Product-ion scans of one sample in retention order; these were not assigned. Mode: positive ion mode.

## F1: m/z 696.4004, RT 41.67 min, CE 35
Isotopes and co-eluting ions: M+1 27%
517.1761; 100
518.2236; 5

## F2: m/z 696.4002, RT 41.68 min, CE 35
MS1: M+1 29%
517.1576; 100

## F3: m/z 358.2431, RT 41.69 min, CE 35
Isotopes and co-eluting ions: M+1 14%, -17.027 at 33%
341.1456; 100

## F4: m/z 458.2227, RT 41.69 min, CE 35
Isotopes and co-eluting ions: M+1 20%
338.8567; 100
320.8665; 88
162.8942; 15
440.1190; 11
320.0063; 11
440.8488; 11
279.1548; 9
144.9902; 6
264.7041; 5

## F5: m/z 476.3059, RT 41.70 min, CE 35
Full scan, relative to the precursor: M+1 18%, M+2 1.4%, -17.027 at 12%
460.1330; 100
433.1550; 10
386.0924; 7

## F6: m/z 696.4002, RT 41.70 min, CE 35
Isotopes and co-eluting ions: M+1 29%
517.1567; 100
518.1493; 9

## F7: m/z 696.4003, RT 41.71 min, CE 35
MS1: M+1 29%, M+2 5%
517.1533; 100
518.1840; 6

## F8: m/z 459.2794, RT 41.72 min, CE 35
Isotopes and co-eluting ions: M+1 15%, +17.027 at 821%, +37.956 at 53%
385.1317; 100
339.1569; 20
147.1046; 16
321.9865; 15
320.9353; 15
339.9291; 14
441.2056; 11
341.2645; 10
295.2607; 9
415.2123; 9
190.9596; 8
177.0307; 8
251.2712; 7
279.0899; 6
423.1310; 6
132.9706; 6
297.1081; 6
215.1460; 5
253.1530; 4
221.0640; 4
163.0665; 4

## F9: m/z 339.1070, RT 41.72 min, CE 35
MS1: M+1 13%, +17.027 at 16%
146.9395; 100
321.1528; 7

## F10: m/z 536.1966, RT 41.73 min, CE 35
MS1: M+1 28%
181.0591; 100
320.9614; 39
356.1490; 31
492.0696; 24
518.3318; 19
338.6925; 17
500.4073; 10
288.0421; 10
519.2244; 8
320.1791; 8
162.8221; 7
517.6096; 6
303.1501; 5
501.6686; 5
229.1843; 4
287.2467; 4

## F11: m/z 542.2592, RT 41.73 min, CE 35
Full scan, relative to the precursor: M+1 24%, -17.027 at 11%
344.9504; 100
327.1890; 93
524.2176; 88
523.4459; 51
362.3322; 44
363.0128; 35
344.2772; 17
366.2537; 17
380.2794; 15
507.0137; 14
295.1675; 13
248.9648; 10
524.9349; 9
495.9727; 8
365.1779; 8
424.9187; 8
461.2535; 7
411.3596; 5
514.3331; 5
343.0450; 5
505.6598; 5
406.1506; 5
379.2402; 4
231.0001; 4
489.1433; 4

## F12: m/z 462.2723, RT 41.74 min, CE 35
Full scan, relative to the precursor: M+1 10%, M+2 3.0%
409.0325; 100
367.1078; 5
445.3814; 4
301.2431; 4
418.2794; 4

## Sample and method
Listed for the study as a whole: Petroselinum crispum, blank sample
Acquired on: LTQ-FT (Thermo Fisher Scientific)
Run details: tissue: shoot; cultivar: Paramount; organism: Petroselinum crispum; treatment: greenhouse grown
Study: LC-MS analysis of parsley
Repository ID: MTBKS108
